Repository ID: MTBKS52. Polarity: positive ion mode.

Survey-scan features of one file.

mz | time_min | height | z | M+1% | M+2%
143.959 | 0.12 | 1.8e1 | - | - | -
118.946 | 0.12 | 1.4e1 | - | - | -
135.945 | 0.13 | 1.6e1 | - | - | -
139.031 | 0.13 | 6.8e0 | - | - | -
100.934 | 0.14 | 6.1e0 | - | - | -
112.957 | 0.14 | 1.4e1 | - | - | -
130.968 | 0.16 | 4.9e1 | - | - | -
159.965 | 0.16 | 1.1e1 | - | - | -
111.022 | 0.16 | 1.0e1 | - | - | -
111.975 | 0.16 | 6.1e0 | - | - | -
145.933 | 0.19 | 2.8e1 | - | - | -
186.958 | 0.19 | 2.5e1 | - | - | -
143.959 | 0.19 | 2.4e1 | - | - | -
106.990 | 0.19 | 9.1e0 | - | - | -
258.883 | 0.21 | 9.5e0 | - | - | -
107.953 | 0.25 | 1.1e1 | - | - | -
102.014 | 0.25 | 1.1e1 | - | - | -
145.930 | 0.26 | 2.5e1 | - | - | -
135.948 | 0.26 | 1.5e1 | - | - | -
139.963 | 0.26 | 1.3e1 | - | - | -
142.964 | 0.27 | 1.2e1 | - | - | -
156.976 | 0.27 | 6.1e0 | - | - | -
117.939 | 0.28 | 2.3e1 | - | - | -
118.942 | 0.29 | 1.7e1 | - | - | -
111.974 | 0.29 | 6.1e0 | - | - | -
102.090 | 0.30 | 1.0e1 | - | - | -
143.963 | 0.31 | 2.3e1 | - | - | -
113.965 | 0.32 | 5.4e1 | - | - | -
100.935 | 0.32 | 6.2e0 | - | - | -
139.961 | 0.34 | 9.1e0 | - | - | -
118.947 | 0.35 | 1.8e1 | - | - | -
155.001 | 0.35 | 6.1e0 | - | - | -
106.995 | 0.35 | 6.1e0 | - | - | -
158.000 | 0.36 | 1.6e1 | - | - | -
184.976 | 0.37 | 6.1e0 | - | - | -
130.009 | 0.38 | 1.2e1 | - | - | -
186.959 | 0.39 | 2.5e1 | - | - | -
128.953 | 0.41 | 3.7e1 | - | - | -
111.029 | 0.41 | 7.7e0 | - | - | -
143.960 | 0.42 | 2.1e1 | - | - | -
102.095 | 0.43 | 9.1e0 | - | - | -
163.945 | 0.43 | 7.1e0 | - | - | -
146.934 | 0.46 | 6.1e0 | - | - | -
154.968 | 0.47 | 6.1e0 | - | - | -
115.963 | 0.47 | 7.2e0 | - | - | -
135.951 | 0.48 | 1.6e1 | - | - | -
130.007 | 0.48 | 1.1e1 | - | - | -
111.024 | 0.48 | 6.1e0 | - | - | -
258.882 | 0.49 | 8.1e0 | - | - | -
145.932 | 0.52 | 2.8e1 | - | - | -
262.854 | 0.52 | 6.1e0 | - | - | -
142.959 | 0.53 | 1.6e1 | - | - | -
107.951 | 0.54 | 1.0e1 | - | - | -
130.970 | 0.57 | 3.9e1 | - | - | -
117.936 | 0.57 | 3.1e1 | - | - | -
106.995 | 0.57 | 8.1e0 | - | - | -
157.995 | 0.61 | 9.1e0 | - | - | -
128.952 | 0.62 | 3.4e1 | - | - | -
241.881 | 0.62 | 7.8e0 | - | - | -
101.967 | 0.63 | 8.1e0 | - | - | -
135.949 | 0.63 | 1.0e1 | - | - | -
156.975 | 0.63 | 6.1e0 | - | - | -
139.965 | 0.65 | 8.9e0 | - | - | -
146.165 | 0.68 | 4.8e1 | - | - | -
584.885 | 0.70 | 4.8e1 | - | - | -
756.848 | 0.70 | 4.6e1 | - | - | -
444.833 | 0.70 | 4.5e1 | - | - | -
298.940 | 0.70 | 3.8e1 | - | - | -
813.831 | 0.70 | 1.7e1 | - | - | -
899.792 | 0.70 | 1.4e1 | - | - | -
112.969 | 0.71 | 4.9e1 | - | - | -
100.025 | 0.71 | 4.7e1 | - | - | -
110.265 | 0.71 | 3.7e1 | - | - | -
133.000 | 0.71 | 3.3e1 | - | - | -
123.042 | 0.71 | 3.2e1 | - | - | -
105.002 | 0.71 | 2.6e1 | - | - | -
153.032 | 0.71 | 2.5e1 | - | - | -
445.816 | 0.71 | 2.2e1 | - | - | -
567.850 | 0.71 | 1.8e1 | - | - | -
110.310 | 0.71 | 1.6e1 | - | - | -
538.878 | 0.71 | 1.6e1 | - | - | -
984.806 | 0.71 | 1.4e1 | - | - | -
499.901 | 0.72 | 5.0e1 | - | - | -
452.898 | 0.72 | 4.7e1 | - | - | -
152.041 | 0.72 | 3.3e1 | - | - | -
753.848 | 0.72 | 3.0e1 | - | - | -
871.825 | 0.72 | 2.1e1 | - | - | -
242.001 | 0.72 | 2.0e1 | - | - | -
255.944 | 0.73 | 4.6e1 | - | - | -
156.018 | 0.73 | 1.7e1 | - | - | -
170.067 | 0.73 | 1.6e1 | - | - | -
832.646 | 0.77 | 3.9e1 | - | - | -
1134.486 | 0.78 | 5.1e1 | - | - | -
988.546 | 0.78 | 5.0e1 | - | - | -
1168.479 | 0.78 | 4.6e1 | - | - | -
1176.476 | 0.78 | 4.5e1 | - | - | -
169.059 | 0.86 | 2.1e1 | - | - | -
118.089 | 0.87 | 3.6e1 | - | - | -
305.969 | 0.90 | 2.0e1 | - | - | -
249.040 | 0.90 | 4.2e1 | - | - | -
247.047 | 0.91 | 5.5e1 | - | - | -
265.020 | 0.91 | 3.1e1 | - | - | -
134.044 | 0.93 | 4.7e1 | - | - | -
204.084 | 0.94 | 4.7e1 | - | - | -
1227.352 | 0.94 | 3.7e1 | - | - | -
324.064 | 0.94 | 3.5e1 | - | - | -
1409.409 | 0.94 | 3.0e1 | - | - | -
115.039 | 0.95 | 4.3e1 | - | - | -
1391.441 | 0.95 | 1.3e1 | - | - | -
441.096 | 0.96 | 5.3e1 | - | - | -
883.753 | 0.96 | 5.1e1 | 2 | 100 | -
136.063 | 0.96 | 5.0e1 | - | - | -
1750.525 | 0.96 | 4.2e1 | - | - | -
708.201 | 0.96 | 3.9e1 | - | - | -
514.123 | 0.96 | 3.5e1 | - | - | -
1049.308 | 0.96 | 3.5e1 | - | - | -
1225.854 | 0.96 | 2.7e1 | - | - | -
129.019 | 0.96 | 2.6e1 | - | - | -
525.657 | 0.96 | 4.8e1 | - | - | -
133.061 | 0.96 | 4.1e1 | - | - | -
475.166 | 0.96 | 3.8e1 | - | - | -
542.626 | 0.96 | 2.2e1 | - | - | -
305.134 | 0.97 | 2.4e1 | - | - | -
477.173 | 0.97 | 1.8e1 | - | - | -
161.091 | 0.98 | 5.0e1 | - | - | -
273.080 | 0.98 | 1.3e1 | - | - | -
836.109 | 0.99 | 4.5e1 | - | - | -
230.993 | 0.99 | 3.1e1 | - | - | -
102.059 | 0.99 | 1.5e1 | - | - | -
275.995 | 1.00 | 5.2e1 | - | - | -
859.104 | 1.00 | 4.1e1 | - | - | -
1543.353 | 1.00 | 2.5e1 | - | - | -
501.019 | 1.00 | 1.5e1 | - | - | -
807.167 | 1.01 | 2.5e1 | - | - | -
874.077 | 1.01 | 1.8e1 | - | - | -
778.131 | 1.01 | 1.0e1 | - | - | -
531.063 | 1.01 | 4.2e1 | - | - | -
839.139 | 1.01 | 2.4e1 | - | - | -
463.049 | 1.01 | 1.9e1 | - | - | -
572.062 | 1.01 | 1.8e1 | - | - | -
102.055 | 1.01 | 1.7e1 | - | - | -
532.048 | 1.02 | 1.1e1 | - | - | -
397.036 | 1.03 | 4.5e1 | - | - | -
517.007 | 1.03 | 4.4e1 | - | - | -
116.067 | 1.03 | 9.8e0 | - | - | -
247.042 | 1.05 | 3.0e1 | - | - | -
126.969 | 1.05 | 6.1e0 | - | - | -
210.938 | 1.07 | 1.4e1 | - | - | -
133.061 | 1.07 | 1.0e1 | - | - | -
109.031 | 1.08 | 6.1e0 | - | - | -
325.031 | 1.09 | 1.3e1 | - | - | -
102.052 | 1.09 | 1.1e1 | - | - | -
543.135 | 1.10 | 1.9e1 | - | - | -
295.000 | 1.10 | 7.0e0 | - | - | -
277.022 | 1.11 | 3.9e1 | - | - | -
152.055 | 1.11 | 1.2e1 | - | - | -
128.951 | 1.11 | 1.0e1 | - | - | -
185.009 | 1.12 | 4.6e1 | - | - | -
134.048 | 1.12 | 1.7e1 | - | - | -
106.049 | 1.12 | 1.0e1 | - | - | -
113.966 | 1.12 | 2.4e1 | - | - | -
363.970 | 1.12 | 2.2e1 | - | - | -
324.974 | 1.12 | 1.4e1 | - | - | -
259.974 | 1.12 | 6.1e0 | - | - | -
362.999 | 1.13 | 3.3e1 | - | - | -
361.988 | 1.13 | 1.6e1 | - | - | -
115.036 | 1.13 | 1.4e1 | - | - | -
379.020 | 1.13 | 8.0e0 | - | - | -
148.060 | 1.14 | 4.4e1 | - | - | -
319.982 | 1.14 | 2.3e1 | - | - | -
277.028 | 1.15 | 2.5e1 | - | - | -
348.069 | 1.15 | 2.4e1 | - | - | -
189.042 | 1.15 | 1.3e1 | - | - | -
382.082 | 1.16 | 4.9e1 | - | - | -
133.062 | 1.16 | 6.1e0 | - | - | -
738.121 | 1.16 | 6.1e0 | - | - | -
116.068 | 1.17 | 1.0e1 | - | - | -
143.034 | 1.17 | 9.1e0 | - | - | -
276.119 | 1.18 | 4.1e1 | - | - | -
275.990 | 1.18 | 2.6e1 | - | - | -
102.055 | 1.18 | 1.2e1 | - | - | -
189.036 | 1.18 | 1.2e1 | - | - | -
476.164 | 1.18 | 8.1e0 | - | - | -
325.043 | 1.18 | 3.9e1 | - | - | -
101.022 | 1.18 | 8.1e0 | - | - | -
364.992 | 1.18 | 6.1e0 | - | - | -
406.994 | 1.19 | 2.9e1 | - | - | -
113.024 | 1.19 | 1.6e1 | - | - | -
115.041 | 1.20 | 1.8e1 | - | - | -
110.007 | 1.21 | 7.1e0 | - | - | -
113.030 | 1.21 | 5.7e0 | - | - | -
332.968 | 1.22 | 1.0e1 | - | - | -
129.021 | 1.23 | 2.0e1 | - | - | -
305.997 | 1.23 | 1.3e1 | - | - | -
397.036 | 1.23 | 1.6e1 | - | - | -
219.022 | 1.24 | 6.1e0 | - | - | -
152.058 | 1.27 | 5.4e1 | - | - | -
275.989 | 1.27 | 4.3e1 | - | - | -
383.081 | 1.27 | 1.6e1 | - | - | -
189.040 | 1.29 | 1.4e1 | - | - | -
139.032 | 1.29 | 9.6e0 | - | - | -
136.063 | 1.30 | 5.0e1 | - | - | -
127.038 | 1.30 | 2.5e1 | - | - | -
157.014 | 1.30 | 1.9e1 | - | - | -
643.137 | 1.30 | 6.1e0 | - | - | -
217.132 | 1.31 | 5.0e1 | - | - | -
128.949 | 1.31 | 2.5e1 | - | - | -
209.056 | 1.31 | 8.1e0 | - | - | -
109.036 | 1.31 | 6.1e0 | - | - | -
364.069 | 1.32 | 5.0e1 | - | - | -
145.926 | 1.32 | 9.1e0 | - | - | -
124.042 | 1.34 | 2.7e1 | - | - | -
102.011 | 1.34 | 7.1e0 | - | - | -
128.955 | 1.34 | 2.9e1 | - | - | -
117.931 | 1.34 | 9.1e0 | - | - | -
125.032 | 1.34 | 8.1e0 | - | - | -
113.963 | 1.37 | 2.5e1 | - | - | -
317.961 | 1.37 | 8.6e0 | - | - | -
134.045 | 1.39 | 8.1e0 | - | - | -
285.969 | 1.40 | 8.1e0 | - | - | -
130.007 | 1.40 | 8.1e0 | - | - | -
242.991 | 1.40 | 2.6e1 | - | - | -
322.090 | 1.40 | 2.1e1 | - | - | -
259.964 | 1.40 | 1.6e1 | - | - | -
322.586 | 1.40 | 6.1e0 | - | - | -
104.054 | 1.41 | 3.2e1 | - | - | -
152.058 | 1.42 | 1.5e1 | - | - | -
273.935 | 1.42 | 9.2e0 | - | - | -
269.968 | 1.43 | 1.8e1 | - | - | -
143.029 | 1.43 | 1.6e1 | - | - | -
158.963 | 1.44 | 3.6e1 | - | - | -
141.958 | 1.45 | 4.1e1 | - | - | -
320.144 | 1.47 | 2.0e1 | - | - | -
601.055 | 1.47 | 1.3e1 | - | - | -
141.015 | 1.48 | 4.7e1 | - | - | -
143.034 | 1.49 | 4.8e1 | - | - | -
443.971 | 1.49 | 1.7e1 | - | - | -
514.132 | 1.49 | 8.1e0 | - | - | -
694.866 | 1.49 | 7.1e0 | - | - | -
222.065 | 1.50 | 3.3e1 | - | - | -
201.955 | 1.50 | 2.7e1 | - | - | -
406.145 | 1.50 | 2.7e1 | - | - | -
589.067 | 1.50 | 2.1e1 | - | - | -
147.027 | 1.51 | 2.9e1 | - | - | -
287.979 | 1.51 | 2.8e1 | - | - | -
568.124 | 1.51 | 2.6e1 | - | - | -
189.123 | 1.51 | 2.2e1 | - | - | -
435.977 | 1.51 | 1.6e1 | - | - | -
203.065 | 1.51 | 5.8e0 | - | - | -
439.993 | 1.51 | 2.9e1 | - | - | -
116.072 | 1.51 | 7.1e0 | - | - | -
305.984 | 1.51 | 6.3e0 | - | - | -
346.120 | 1.53 | 1.7e1 | - | - | -
189.040 | 1.53 | 8.2e0 | - | - | -
348.074 | 1.54 | 3.4e1 | - | - | -
175.112 | 1.54 | 1.6e1 | - | - | -
297.087 | 1.54 | 6.1e0 | - | - | -
114.974 | 1.55 | 9.3e0 | - | - | -
112.959 | 1.55 | 7.1e0 | - | - | -
193.930 | 1.56 | 8.1e0 | - | - | -
275.999 | 1.56 | 2.0e1 | - | - | -
117.936 | 1.58 | 1.1e1 | - | - | -
158.962 | 1.59 | 4.5e1 | - | - | -
396.033 | 1.59 | 1.0e1 | - | - | -
152.062 | 1.61 | 8.1e0 | - | - | -
102.056 | 1.62 | 7.4e0 | - | - | -
211.962 | 1.63 | 2.3e1 | 1 | 22 | -
129.020 | 1.63 | 2.0e1 | - | - | -
104.110 | 1.63 | 1.4e1 | - | - | -
186.954 | 1.63 | 1.2e1 | - | - | -
111.028 | 1.63 | 1.0e1 | - | - | -
147.075 | 1.63 | 8.1e0 | - | - | -
169.016 | 1.63 | 6.1e0 | - | - | -
332.128 | 1.63 | 6.1e0 | - | - | -
228.971 | 1.64 | 3.8e1 | - | - | -
179.071 | 1.64 | 6.1e0 | - | - | -
228.966 | 1.65 | 4.5e1 | - | - | -
130.967 | 1.66 | 3.7e1 | - | - | -
145.967 | 1.66 | 6.5e0 | - | - | -
106.993 | 1.69 | 6.1e0 | - | - | -
143.036 | 1.70 | 6.1e0 | - | - | -
158.005 | 1.72 | 1.2e1 | - | - | -
143.961 | 1.73 | 1.7e1 | - | - | -
114.975 | 1.73 | 1.3e1 | - | - | -
148.065 | 1.73 | 9.7e0 | - | - | -
323.077 | 1.74 | 1.1e1 | - | - | -
190.074 | 1.75 | 2.2e1 | - | - | -
104.110 | 1.75 | 9.1e0 | - | - | -
118.944 | 1.76 | 9.0e0 | - | - | -
193.926 | 1.76 | 8.1e0 | - | - | -
514.120 | 1.77 | 2.1e1 | - | - | -
102.017 | 1.77 | 6.5e0 | - | - | -
106.990 | 1.77 | 6.1e0 | - | - | -
157.999 | 1.78 | 1.3e1 | - | - | -
135.944 | 1.78 | 7.9e0 | - | - | -
128.952 | 1.79 | 3.8e1 | - | - | -
348.071 | 1.79 | 2.0e1 | - | - | -
145.931 | 1.79 | 1.9e1 | - | - | -
186.957 | 1.79 | 1.9e1 | - | - | -
104.110 | 1.79 | 9.1e0 | - | - | -
184.995 | 1.80 | 1.4e1 | - | - | -
696.072 | 1.81 | 1.3e1 | - | - | -
172.062 | 1.81 | 1.3e1 | - | - | -
644.163 | 1.82 | 2.4e1 | - | - | -
515.126 | 1.82 | 1.4e1 | - | - | -
278.572 | 1.82 | 1.1e1 | - | - | -
322.590 | 1.83 | 4.3e1 | - | - | -
219.136 | 1.83 | 8.1e0 | - | - | -
114.974 | 1.83 | 1.0e1 | - | - | -
169.017 | 1.83 | 6.3e0 | - | - | -
698.086 | 1.83 | 6.1e0 | - | - | -
130.969 | 1.84 | 3.2e1 | - | - | -
115.038 | 1.85 | 1.1e1 | - | - | -
666.062 | 1.89 | 3.3e1 | - | - | -
111.023 | 1.89 | 9.0e0 | - | - | -
538.123 | 1.89 | 3.5e1 | - | - | -
346.053 | 1.89 | 3.0e1 | - | - | -
667.074 | 1.89 | 1.4e1 | - | - | -
218.958 | 1.89 | 1.2e1 | - | - | -
814.241 | 1.89 | 1.2e1 | - | - | -
115.960 | 1.89 | 1.0e1 | - | - | -
232.005 | 1.89 | 8.1e0 | - | - | -
217.956 | 1.90 | 3.4e1 | - | - | -
241.157 | 1.91 | 4.1e1 | - | - | -
215.981 | 1.91 | 8.1e0 | - | - | -
130.003 | 1.93 | 9.1e0 | - | - | -
169.014 | 1.94 | 3.5e1 | - | - | -
142.047 | 1.94 | 1.2e1 | - | - | -
242.163 | 1.94 | 1.5e1 | - | - | -
145.926 | 1.95 | 8.8e0 | - | - | -
102.016 | 1.95 | 8.1e0 | - | - | -
143.966 | 1.97 | 1.2e1 | - | - | -
121.064 | 1.99 | 2.4e1 | - | - | -
111.027 | 1.99 | 1.2e1 | - | - | -
175.113 | 2.01 | 9.1e0 | - | - | -
115.968 | 2.02 | 9.5e0 | - | - | -
102.095 | 2.02 | 9.1e0 | - | - | -
104.108 | 2.02 | 8.1e0 | - | - | -
112.956 | 2.03 | 9.0e0 | - | - | -
182.958 | 2.03 | 6.4e0 | - | - | -
229.152 | 2.04 | 2.4e1 | - | - | -
233.158 | 2.04 | 2.1e1 | - | - | -
102.010 | 2.04 | 1.1e1 | - | - | -
193.130 | 2.04 | 9.4e0 | - | - | -
116.069 | 2.05 | 2.6e1 | - | - | -
288.194 | 2.05 | 1.5e1 | - | - | -
127.034 | 2.05 | 6.8e0 | - | - | -
284.100 | 2.06 | 2.5e1 | - | - | -
111.030 | 2.08 | 1.3e1 | - | - | -
128.950 | 2.09 | 3.6e1 | - | - | -
130.057 | 2.09 | 9.7e0 | - | - | -
186.962 | 2.10 | 2.1e1 | - | - | -
159.964 | 2.10 | 7.1e0 | - | - | -
365.112 | 2.10 | 6.1e0 | - | - | -
261.147 | 2.11 | 2.3e1 | - | - | -
158.004 | 2.11 | 2.1e1 | - | - | -
346.109 | 2.11 | 3.0e1 | - | - | -
139.968 | 2.11 | 5.9e0 | - | - | -
143.960 | 2.12 | 1.1e1 | - | - | -
316.147 | 2.13 | 1.8e1 | - | - | -
102.092 | 2.13 | 1.2e1 | - | - | -
128.954 | 2.14 | 4.2e1 | - | - | -
186.958 | 2.15 | 2.4e1 | - | - | -
102.014 | 2.17 | 1.1e1 | - | - | -
111.980 | 2.18 | 1.1e1 | - | - | -
114.052 | 2.19 | 6.1e0 | - | - | -
117.933 | 2.20 | 1.0e1 | - | - | -
115.963 | 2.20 | 9.1e0 | - | - | -
186.960 | 2.21 | 3.6e1 | - | - | -
111.021 | 2.21 | 1.7e1 | - | - | -
112.963 | 2.21 | 9.1e0 | - | - | -
568.135 | 2.22 | 4.2e1 | - | - | -
481.101 | 2.22 | 1.6e1 | - | - | -
130.969 | 2.24 | 4.9e1 | - | - | -
351.096 | 2.27 | 1.3e1 | - | - | -
296.132 | 2.27 | 1.0e1 | - | - | -
160.075 | 2.28 | 2.8e1 | - | - | -
114.974 | 2.28 | 1.5e1 | - | - | -
193.094 | 2.28 | 6.6e0 | - | - | -
145.929 | 2.29 | 1.5e1 | - | - | -
117.932 | 2.29 | 7.1e0 | - | - | -
157.038 | 2.29 | 6.0e0 | - | - | -
303.139 | 2.30 | 8.8e0 | - | - | -
538.130 | 2.32 | 3.2e1 | - | - | -
102.017 | 2.33 | 1.4e1 | - | - | -
141.963 | 2.35 | 5.4e1 | - | - | -
102.090 | 2.35 | 1.1e1 | - | - | -
128.956 | 2.36 | 3.6e1 | - | - | -
156.971 | 2.36 | 1.3e1 | - | - | -
315.164 | 2.38 | 7.1e0 | - | - | -
141.959 | 2.39 | 5.0e1 | - | - | -
182.977 | 2.39 | 9.1e0 | - | - | -
110.020 | 2.39 | 6.1e0 | - | - | -
186.960 | 2.42 | 2.5e1 | - | - | -
114.973 | 2.42 | 1.4e1 | - | - | -
263.081 | 2.43 | 7.5e0 | - | - | -
143.067 | 2.44 | 7.1e0 | - | - | -
149.956 | 2.44 | 6.1e0 | - | - | -
141.961 | 2.45 | 5.0e1 | - | - | -
130.968 | 2.47 | 4.8e1 | - | - | -
